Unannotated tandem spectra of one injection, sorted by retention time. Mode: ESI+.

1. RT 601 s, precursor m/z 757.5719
"mz","intensity"
"757.573","1000"
"515.378","119"
"645.454","114"
"184.074","97"
"691.515","57"
"164.011","56"
"432.237","48"
"692.520","40"
"380.229","38"
"177.000","35"
"515.337","35"
"646.455","34"
"569.241","34"
"433.043","33"

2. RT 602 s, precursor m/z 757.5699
"mz","intensity"
"757.571","1000"
"645.448","152"
"184.073","127"
"646.448","115"
"515.377","98"
"516.380","64"
"431.252","52"
"276.254","44"
"432.236","44"
"363.174","41"
"561.391","36"
"600.050","30"
"621.472","29"
"472.314","27"

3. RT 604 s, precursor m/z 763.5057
"mz","intensity"
"621.484","1000"
"164.009","913"
"599.513","685"
"336.149","598"
"622.496","534"
"120.967","506"
"719.458","426"
"720.464","419"
"246.147","356"
"600.508","305"
"184.071","289"
"691.505","281"
"244.131","265"
"290.143","259"

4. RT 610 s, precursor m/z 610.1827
"mz","intensity"
"355.068","1000"
"285.009","662"
"356.068","426"
"299.062","418"
"221.084","405"
"281.049","397"
"267.003","317"
"239.093","290"
"400.982","245"
"167.055","240"
"300.063","220"
"282.051","211"
"357.066","187"
"149.047","183"

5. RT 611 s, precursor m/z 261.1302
"mz","intensity"
"261.131","1000"
"162.992","177"
"259.194","133"
"151.099","122"
"177.122","119"
"145.071","105"
"220.094","96"
"210.885","95"
"232.865","93"
"215.895","76"
"159.982","61"

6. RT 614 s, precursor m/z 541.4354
"mz","intensity"
"541.437","1000"
"401.274","454"
"402.286","359"
"387.215","224"
"147.083","196"
"263.012","194"
"299.185","190"
"184.979","185"
"161.132","177"
"175.018","175"
"442.375","175"
"133.973","165"
"207.161","155"
"191.174","145"

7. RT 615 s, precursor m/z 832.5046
"mz","intensity"
"832.507","1000"
"236.032","380"
"439.224","216"
"338.238","154"
"578.272","112"
"415.226","109"
"701.430","106"
"796.532","102"
"828.153","99"
"521.041","96"
"554.289","96"
"372.241","95"
"339.394","93"
"675.494","91"

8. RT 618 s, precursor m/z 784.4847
"mz","intensity"
"184.073","1000"
"575.494","408"
"325.209","348"
"111.116","209"
"445.256","197"
"167.979","189"
"269.105","175"
"639.499","175"
"208.009","169"
"651.420","165"
"576.463","163"
"702.986","163"
"239.086","152"
"575.316","152"

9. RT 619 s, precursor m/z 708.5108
"mz","intensity"
"551.331","1000"
"607.390","955"
"495.267","774"
"663.450","649"
"608.392","513"
"552.332","378"
"496.271","342"
"664.456","321"
"439.205","209"
"609.400","133"
"553.350","95"
"705.562","46"
"219.172","43"
"497.266","42"

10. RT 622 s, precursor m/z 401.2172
"mz","intensity"
"352.677","1000"
"353.179","380"
"353.672","329"
"246.092","271"
"354.670","255"
"324.653","221"
"354.180","193"
"264.106","146"
"191.148","140"
"248.091","133"
"345.660","130"
"131.966","127"
"373.195","122"
"107.047","120"

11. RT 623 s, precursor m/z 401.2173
"mz","intensity"
"352.678","1000"
"353.180","433"
"353.679","376"
"248.072","276"
"354.177","218"
"373.962","199"
"116.974","174"
"320.971","166"
"117.960","161"
"307.955","153"
"175.001","149"
"318.118","135"
"354.683","135"
"151.071","122"

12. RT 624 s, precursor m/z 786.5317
"mz","intensity"
"124.087","1000"
"575.500","999"
"184.069","504"
"495.264","480"
"784.487","261"
"576.511","241"
"125.086","232"
"551.318","217"
"663.470","208"
"504.245","149"
"665.444","142"
"229.166","125"
"463.297","124"
"167.981","122"

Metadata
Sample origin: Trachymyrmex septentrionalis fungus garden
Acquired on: maXis
Preparation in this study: Fungus garden extracted with DCM:MeOH 2:1; UPLC on Kinetex 1.7 um C18 column (50x2.1 mm) with maXis Q-TOF (Bruker) ESI MS/MS.
This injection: material: fungus garden; method: C18 UHPLC, maXis Q-TOF ESI; extract: DCM:MeOH 2:1
Data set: 20180213 NSF FGA metadata MassIVE
Keywords: Fungus-growing Ants, Trachymyrmex septentrionalis
Accession: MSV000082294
